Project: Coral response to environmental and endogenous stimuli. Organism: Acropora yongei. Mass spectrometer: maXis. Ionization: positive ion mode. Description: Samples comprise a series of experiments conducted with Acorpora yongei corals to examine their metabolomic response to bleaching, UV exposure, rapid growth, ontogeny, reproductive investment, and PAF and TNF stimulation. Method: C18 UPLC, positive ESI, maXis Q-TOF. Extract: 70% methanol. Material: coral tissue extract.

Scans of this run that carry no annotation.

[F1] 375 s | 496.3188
184.072:100 104.106:21 124.999:12 478.323:12 479.365:10 149.056:8 339.973:8 115.077:7 340.865:7 267.117:6 228.929:6 251.174:6 415.168:6 186.074:6 236.063:6 249.178:6 379.234:6 459.256:5 149.105:5 181.026:5 367.200:5 68.896:5 313.270:5 412.799:5 314.274:5 125.058:5 217.078:5 435.297:5

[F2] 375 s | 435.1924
146.980:100 321.143:70 221.053:32 115.075:30 322.143:26 275.925:25 115.096:23 233.119:20 113.096:19 199.032:19 203.046:18 271.152:16 303.234:16 184.135:16 249.139:16 289.148:16 374.166:15 375.241:15 242.786:14 249.115:14 314.157:14 187.104:14 252.991:14 377.218:13 378.196:13 152.989:13 184.886:13 181.083:12

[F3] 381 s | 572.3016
445.269:100 104.108:57 504.336:45 446.260:19 505.341:16 183.175:16 403.292:15 356.120:15 105.107:15 447.262:14 274.163:14 319.265:14 254.954:13 137.097:13 354.870:13 184.073:12 274.918:12 568.766:12 220.940:11 317.146:11 352.912:11 368.189:11 527.025:11 350.885:10 569.326:10 423.220:10 354.836:10 226.947:9

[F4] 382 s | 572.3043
445.263:100 504.339:43 446.268:36 505.352:26 342.926:20 273.155:19 452.856:18 366.892:17 96.050:17 423.215:16 319.226:16 462.315:16 570.357:16 209.101:15 469.226:15 570.310:15 311.167:15 465.225:14 339.020:13 457.156:13 341.145:13 392.857:13 383.066:12 503.294:12 500.231:12 305.199:11 322.913:11 350.888:11

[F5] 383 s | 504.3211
445.270:100 104.107:37 446.276:22 146.983:13 461.261:10 391.211:6 321.203:6 302.899:6 200.929:6 199.120:5 401.257:5 447.356:5 238.913:5 447.284:5 256.294:5 408.859:5 443.277:5 447.149:5 259.048:4 333.212:4 463.935:4 448.261:4 449.800:4 374.237:4 501.163:4 401.225:4 421.213:4 279.155:4

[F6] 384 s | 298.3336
156.177:100 158.190:75 186.220:73 124.053:37 184.206:31 187.176:31 137.093:29 158.930:29 187.223:26 160.989:26 139.008:25 93.072:23 140.144:23 123.082:23 183.187:22 214.912:22 192.965:20 295.123:20 95.089:19 255.111:17 183.028:15 196.911:12

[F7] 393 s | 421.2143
146.982:100 321.143:90 221.054:65 203.042:21 141.088:16 118.920:13 322.150:11 124.958:11 119.083:11 214.052:11 227.202:11 237.105:10 323.154:10 213.164:10 149.025:9 373.229:9 137.053:9 143.111:9 241.176:9 313.196:9 214.191:8 222.059:8 361.265:8 308.882:8 60.923:7 154.945:7 205.931:7 419.299:7

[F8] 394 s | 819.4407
421.234:100 422.238:50 289.152:12 226.943:11 306.871:11 398.909:11 311.919:10 158.962:10 423.233:9 207.992:8 359.237:8 424.249:8 551.846:8 599.817:8 425.665:8 599.330:8 603.371:8 421.293:8 437.884:8 589.958:8 437.210:7 659.344:7 436.811:7 580.906:7 172.955:7 175.952:7 184.084:7 423.270:6

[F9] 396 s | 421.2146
146.981:100 321.141:91 221.054:65 203.047:21 147.984:21 307.207:21 363.009:20 141.086:18 120.964:18 149.020:18 189.085:17 293.100:17 278.104:17 359.250:16 296.887:16 349.260:16 204.047:15 285.171:15 419.279:15 107.966:14 277.192:14 298.292:14 123.041:14 248.064:13 372.954:13 334.869:13 357.190:13 322.144:13

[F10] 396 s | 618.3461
559.302:100 560.300:29 435.307:26 436.312:18 561.305:16 200.960:14 146.976:12 292.225:11 107.966:11 559.364:11 471.863:11 148.986:10 299.120:10 325.055:10 285.841:10 354.895:10 359.877:10 445.277:10 132.987:10 437.299:10 563.320:9 347.225:9 365.185:9 354.225:9 390.859:9 421.220:9 350.888:9 421.269:9

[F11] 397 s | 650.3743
184.073:100 185.073:29 399.189:20 107.966:15 519.798:15 104.105:13 648.146:13 188.074:13 365.162:13 236.173:12 465.220:12 527.215:12 243.940:11 519.104:11 578.048:11 179.095:11 319.214:11 521.810:11 291.141:11 132.985:11 242.928:10 310.162:10 534.276:10 186.084:10 295.890:10 365.137:10 513.302:10 454.881:9

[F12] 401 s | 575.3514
371.162:100 339.142:88 220.936:84 304.927:82 275.150:80 137.060:77 262.923:77 553.340:73 553.892:73 434.888:70 504.341:70 164.046:69 193.125:64 459.041:62 503.305:62 342.309:59 414.133:58 573.370:57 266.225:55 356.925:53 439.157:53 309.174:51 306.220:50 310.989:50 362.875:50 415.292:50 296.934:41 350.882:39

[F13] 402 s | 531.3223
135.006:100 395.138:100 225.983:96 411.731:87 262.255:85 298.902:84 193.092:81 458.180:80 484.219:80 289.153:75 140.040:72 175.032:71 224.087:71 529.392:71 486.113:70 419.178:68 262.894:65 473.281:65 226.954:62 307.140:61 501.298:61 129.985:59 324.895:59 158.970:58 529.136:58 169.124:55 281.064:55 316.881:55

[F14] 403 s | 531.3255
507.295:100 243.942:97 210.226:94 393.202:92 451.131:90 244.884:87 473.293:87 145.022:86 409.903:83 253.216:79 277.101:78 424.840:76 309.149:75 389.289:75 258.911:71 135.080:70 365.853:70 415.320:68 359.871:65 495.278:65 282.885:64 344.928:64 425.801:64 444.129:64 294.903:62 363.288:60 437.256:60 328.849:57

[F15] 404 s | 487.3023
191.069:100 184.073:87 419.181:85 485.320:82 371.174:72 415.842:71 422.786:66 452.229:65 332.801:62 365.133:54 287.124:51 221.034:50 279.138:50 347.255:50 387.041:50 280.923:48 403.284:48 387.143:38 411.224:34 479.721:27 410.845:26

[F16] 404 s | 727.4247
184.073:100 267.114:60 550.789:56 690.376:56 264.269:50 435.887:47 304.914:46 482.362:46 107.960:45 313.195:45 294.936:44 413.188:44 173.001:43 722.824:43 457.876:42 549.333:42 408.187:41 580.391:41 353.312:40 389.229:39 220.937:35 437.850:35 528.762:33 600.791:32 667.277:32 612.033:31 416.114:31 725.031:31

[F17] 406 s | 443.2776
191.105:100 184.073:98 289.026:97 427.299:87 295.189:86 309.218:83 109.025:78 345.178:70 301.138:68 394.283:68 142.937:67 319.147:62 322.020:60 162.129:59 284.171:54 253.155:51 224.880:44 303.158:37 186.106:32 151.031:25

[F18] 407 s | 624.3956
184.072:100 200.948:29 207.167:24 621.434:22 180.949:20 297.997:20 314.010:20 516.914:20 607.364:19 125.005:18 327.123:17 220.931:17 293.166:17 396.841:17 471.870:17 226.959:16 410.173:16 287.193:16 340.246:16 622.021:15 185.074:15 254.139:15 151.073:14 301.136:14 514.316:14 270.135:14 416.769:14 449.378:14

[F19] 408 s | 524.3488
184.072:100 104.107:64 506.372:18 185.078:15 341.300:14 447.285:13 125.000:9 335.122:9 521.344:9 506.331:9 365.320:8 341.848:8 183.140:8 105.109:8 155.035:8 239.067:8 279.159:8 467.367:8 185.030:7 199.204:7 267.111:7 217.942:7 237.163:7 319.209:6 342.308:6 105.013:6 185.125:6 305.916:6

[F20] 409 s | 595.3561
184.071:100 261.089:70 309.131:50 439.923:50 272.945:49 392.866:48 205.118:47 270.315:45 262.909:44 371.900:43 477.193:41 491.343:41 579.180:41 342.872:40 509.255:40 389.124:39 188.108:38 371.846:38 473.332:38 318.906:38 317.115:37 456.825:37 558.858:37 324.880:36 367.862:32 303.967:31 514.789:31 180.075:30

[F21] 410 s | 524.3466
184.073:100 104.109:22 346.292:21 341.302:20 270.334:18 128.947:17 424.761:17 301.136:17 260.935:17 396.040:17 165.087:16 351.254:16 302.137:16 506.352:16 125.000:15 173.020:15 282.912:15 302.203:15 186.071:15 507.374:15 113.134:15 354.308:15 371.179:15 337.202:14 340.914:14 369.049:14 166.096:14 185.884:14

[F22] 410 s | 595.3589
184.073:100 498.017:42 250.906:38 555.268:37 239.242:37 421.233:36 469.283:35 107.966:35 321.253:35 371.167:34 564.352:32 593.400:31 238.105:31 160.058:29 268.965:28 506.787:28 309.050:27 395.268:27 505.212:27 491.268:26 531.347:26 552.411:26 170.168:26 319.235:25 332.246:25 505.288:25 317.102:24 392.878:24

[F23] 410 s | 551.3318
270.315:100 277.094:78 271.330:62 265.150:61 277.170:61 124.941:57 271.114:57 339.299:57 210.913:56 274.189:55 408.883:54 428.111:54 341.300:53 465.239:53 125.092:52 549.352:50 275.113:49 135.003:47 279.904:45 262.919:44 275.324:44 403.329:44 184.087:41 356.898:41 490.298:41 299.056:40 483.018:39 510.333:39

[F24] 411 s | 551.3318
377.238:100 537.286:100 155.064:98 177.032:94 322.209:90 291.159:89 419.181:87 337.904:85 473.288:85 476.858:84 400.882:81 289.162:79 421.192:79 483.215:79 253.118:76 304.994:76 111.042:74 270.310:73 262.925:69 461.272:69 417.890:68 486.875:68 524.844:68 525.282:66 293.176:65 549.370:65 280.943:63 291.189:63

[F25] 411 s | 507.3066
421.228:100 113.062:89 141.052:89 194.935:89 447.237:84 207.109:81 140.143:80 469.304:80 184.073:78 293.179:78 352.890:78 371.842:73 156.976:72 394.204:70 341.929:69 467.297:69 468.292:68 490.302:68 489.302:64 488.343:61 281.050:59 308.253:59 436.236:57 336.800:55 350.199:55 296.045:54 335.165:53 176.979:51

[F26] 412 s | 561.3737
293.162:100 392.881:86 270.331:80 559.361:80 464.359:78 294.903:77 516.295:77 437.189:75 488.880:75 268.932:74 360.845:72 158.962:71 271.068:68 288.932:66 361.242:66 261.066:65 289.159:65 149.105:63 184.068:63 507.338:63 215.133:62 296.326:62 267.082:60 329.878:58 391.211:57 475.273:57 410.809:55 555.353:55

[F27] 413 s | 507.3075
447.346:100 363.306:98 137.130:97 181.078:95 345.877:92 299.008:90 345.241:89 158.961:85 305.203:84 183.035:82 277.939:82 189.080:80 176.064:79 220.083:79 236.915:77 487.380:77 301.207:75 188.911:74 443.197:74 418.346:72 505.307:72 191.059:70 372.172:70 262.914:69 420.837:69 473.963:69 246.112:62 298.230:62

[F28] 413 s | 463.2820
167.100:100 189.020:99 416.829:92 170.095:91 191.133:88 142.060:85 199.091:85 227.193:85 374.244:83 163.068:80 314.980:80 403.159:80 123.079:77 124.941:77 337.161:77 377.230:77 417.215:77 169.082:71 305.137:70 461.306:70 304.230:68 333.408:68 207.095:67 380.072:65 304.900:64 294.318:62 403.217:62 442.247:58

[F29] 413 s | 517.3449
163.068:100 474.353:89 249.147:82 341.193:81 469.248:79 175.078:78 299.224:78 351.702:76 139.017:75 422.827:72 301.214:71 361.261:71 254.897:67 479.281:67 236.207:65 472.275:65 206.088:64 250.175:64 230.903:61 120.079:60 422.901:60 273.899:54 429.322:54 319.155:53 347.226:53 334.961:51 367.106:51 181.080:49

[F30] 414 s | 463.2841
425.335:100 339.086:79 309.158:75 220.937:72 154.935:71 443.327:68 177.006:67 351.071:65 108.055:64 233.116:63 173.012:61 295.114:61 319.862:60 294.304:58 391.312:58 461.322:58 433.824:57 243.127:54 245.884:54 373.901:53 349.179:51 418.223:51 163.111:50 337.157:50 385.293:50 199.122:49 318.209:49 447.270:47

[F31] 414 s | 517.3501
233.086:100 385.195:98 358.964:96 284.101:91 219.136:90 285.094:87 464.337:85 324.919:79 151.144:76 104.111:75 257.148:75 375.855:75 428.839:75 454.938:75 218.091:69 226.946:69 268.916:69 289.151:67 469.282:67 305.077:60 377.280:57 411.236:57 479.202:57 363.143:54 394.887:51 239.039:49 467.800:49 490.292:49

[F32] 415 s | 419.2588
293.128:100 217.075:83 417.286:75 129.989:72 354.139:71 129.053:67 210.999:64 366.861:64 295.070:63 334.171:63 318.874:60 257.068:57 315.132:51 140.143:45 220.937:39 349.901:34 363.442:25 417.747:23

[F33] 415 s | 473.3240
429.334:100 384.200:72 200.949:68 283.142:67 289.158:67 323.074:64 354.139:61 385.316:59 298.148:57 158.962:56 168.932:56 309.186:56 392.991:56 193.072:54 417.137:53 163.141:52 185.133:51 461.225:48 361.260:43 90.975:40 165.046:40 351.067:40 413.269:40 199.094:31 323.152:25

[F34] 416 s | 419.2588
403.304:100 353.155:94 417.296:85 293.134:84 361.211:84 164.992:82 255.046:81 137.090:79 176.971:79 359.153:78 208.101:76 220.929:75 158.037:69 147.122:66 359.251:66 151.134:64 286.116:63 166.953:60 377.214:57 316.986:55 357.236:55 277.209:52 311.918:51 124.952:48 187.003:48 317.050:48 323.869:46 388.876:46

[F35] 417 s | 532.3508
473.301:100 104.107:38 474.307:21 105.110:10 475.310:7 368.916:7 517.371:5 474.407:5 202.034:5 463.245:4 501.341:4 146.980:4 289.168:4 308.917:4 376.025:4 447.313:4 475.234:4 476.302:4 415.323:3 331.235:3 474.146:3 305.899:3 360.274:3 419.169:3 434.912:3 128.954:3 349.306:3 394.896:3

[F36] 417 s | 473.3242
335.209:100 471.270:91 221.070:83 340.881:76 362.336:73 407.168:73 179.109:71 387.273:71 411.277:70 200.949:68 374.818:68 341.127:64 453.310:64 286.919:62 326.158:62 147.011:61 292.914:61 261.047:56 295.050:56 383.156:56 140.990:53 419.259:53 107.902:52 387.331:52 203.982:50 371.167:44 471.307:24

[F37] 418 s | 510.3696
104.107:100 184.072:54 125.000:16 105.111:8 166.063:7 508.336:6 106.113:5 507.804:5 199.035:5 158.962:5 195.026:5 435.322:5 293.073:4 290.921:4 265.098:4 334.881:4 419.294:4 465.251:4 119.050:4 492.383:4 280.156:4 223.101:4 244.983:4 220.934:4 258.910:4 291.229:4 151.109:4 307.149:4

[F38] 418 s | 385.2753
197.130:100 262.902:95 149.139:92 129.053:88 289.906:88 219.041:85 145.070:82 314.076:82 167.978:80 322.305:75 181.026:69 257.103:68 101.058:62 324.327:62 365.209:62 193.088:60 217.105:55 339.339:55 339.859:55 229.071:54 165.163:48 298.003:48 185.044:46

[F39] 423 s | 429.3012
331.205:100 411.438:97 360.285:94 113.060:86 99.010:84 143.084:83 292.865:83 124.998:77 158.961:76 265.146:73 159.117:63 224.954:63 158.107:61 213.161:60 311.284:59 123.046:53 349.942:53 411.337:51 363.404:50 275.178:49 279.154:46 289.246:46 348.870:43 307.746:37 252.121:29 267.039:24

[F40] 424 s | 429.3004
137.134:100 209.078:97 182.161:90 195.095:90 411.312:90 187.145:85 201.166:85 311.191:85 211.971:83 369.163:83 279.134:79 297.220:79 134.107:74 293.097:74 165.025:69 185.133:69 387.181:67 288.201:66 215.173:64 315.153:55 215.112:53 424.707:52 340.373:40 276.888:36

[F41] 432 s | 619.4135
164.934:100 566.756:98 404.249:94 402.849:91 184.066:84 356.916:83 309.200:81 347.887:81 357.187:81 406.854:78 551.850:78 520.381:73 262.926:66 441.247:66 226.950:64 524.958:64 221.147:59 320.009:59 549.301:59 389.304:58 442.192:58 617.403:58 356.281:56 230.925:55 616.365:55 415.242:53 600.460:52 463.309:48

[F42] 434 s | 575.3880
220.933:100 121.105:98 189.032:97 340.922:97 293.146:89 371.156:85 124.088:83 371.214:83 250.082:82 298.916:82 260.884:80 321.236:78 349.047:77 405.230:77 465.326:77 262.923:74 355.006:74 434.220:74 185.166:72 135.004:69 249.110:69 403.290:68 447.335:68 318.044:66 166.081:65 227.064:65 131.092:63 151.110:63

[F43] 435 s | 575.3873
217.038:100 345.253:79 135.052:76 146.984:71 288.922:71 465.317:69 330.837:67 300.922:65 263.129:64 555.110:64 573.400:64 393.889:63 385.314:62 129.987:60 351.904:59 165.110:58 220.937:58 311.273:55 474.927:53 479.283:52 427.309:51 139.010:49 247.169:49 554.159:49 489.277:48 236.918:47 475.343:47 289.151:44

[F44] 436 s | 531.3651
262.921:100 361.265:96 291.003:74 447.326:74 459.232:74 460.227:74 226.958:73 380.166:71 279.219:70 350.259:70 475.308:70 135.006:67 516.394:67 246.082:66 263.155:66 383.191:66 194.116:63 470.336:63 265.173:61 460.355:60 384.201:59 409.166:59 270.322:57 379.162:57 403.181:57 181.032:54 337.250:54 501.711:54

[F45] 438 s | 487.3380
105.066:100 341.080:99 90.978:95 485.323:91 315.115:83 373.044:80 439.306:80 308.858:77 227.028:73 210.104:72 226.953:70 459.313:70 129.987:69 471.303:69 258.936:66 308.911:64 404.777:64 349.180:63 139.887:61 158.960:61 300.921:61 321.153:58 359.784:58 231.007:55 483.093:53 477.993:50 401.293:48 383.215:47

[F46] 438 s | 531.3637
262.923:100 90.978:37 256.916:36 274.912:36 308.925:34 200.955:33 141.144:33 471.334:33 529.318:31 431.296:30 443.345:30 461.307:30 326.921:29 529.382:29 289.156:28 255.120:28 353.268:28 468.865:26 487.355:25 453.332:25 187.031:23 194.930:23 342.921:23 347.253:23 433.295:21 469.301:21 365.199:20 422.800:20

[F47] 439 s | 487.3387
181.088:100 214.017:95 363.056:91 305.266:88 310.269:88 229.928:85 241.044:83 424.290:83 117.978:82 337.245:82 355.125:82 307.080:80 451.540:80 370.967:77 107.087:75 469.326:75 435.489:74 153.053:72 284.893:72 404.801:65 197.125:63 284.934:63 166.050:62 377.269:62 428.226:62 473.334:62 108.984:58 200.946:58

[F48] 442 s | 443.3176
220.939:100 426.810:99 209.061:96 203.147:91 307.248:89 358.233:86 139.029:79 289.256:77 232.931:74 165.125:73 285.192:73 441.292:73 173.131:71 187.148:71 212.160:71 239.193:71 244.933:71 278.161:71 407.336:71 168.981:67 270.897:64 169.098:61 197.141:61 311.201:59 305.902:57 425.347:57 388.146:56 215.177:54

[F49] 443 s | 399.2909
353.203:100 126.062:97 295.234:95 175.110:87 216.173:84 255.046:83 125.056:81 187.022:76 109.063:75 296.288:75 319.208:71 371.181:71 115.073:70 397.292:68 379.145:52 358.335:51 275.142:49 97.067:40 171.849:30

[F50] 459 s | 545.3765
240.135:100 379.280:98 194.934:95 270.975:95 424.661:92 461.335:89 288.173:85 480.483:85 279.121:83 288.877:80 476.170:80 463.389:78 543.307:75 254.896:74 280.896:74 239.149:72 378.312:71 205.956:69 491.958:68 222.943:66 223.098:65 351.895:65 417.299:65 487.299:60 429.317:57 281.112:55 396.926:54 334.898:52

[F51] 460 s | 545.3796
305.241:100 324.889:92 239.107:91 409.160:91 452.496:89 158.964:85 426.781:79 503.240:79 190.926:77 248.943:77 275.122:77 397.240:74 320.856:71 109.027:65 270.154:65 294.878:65 272.978:61 177.048:59 307.872:59 123.119:58 540.427:56 298.914:50 445.340:50 464.839:50 450.808:45 322.169:36 458.293:32 539.202:30
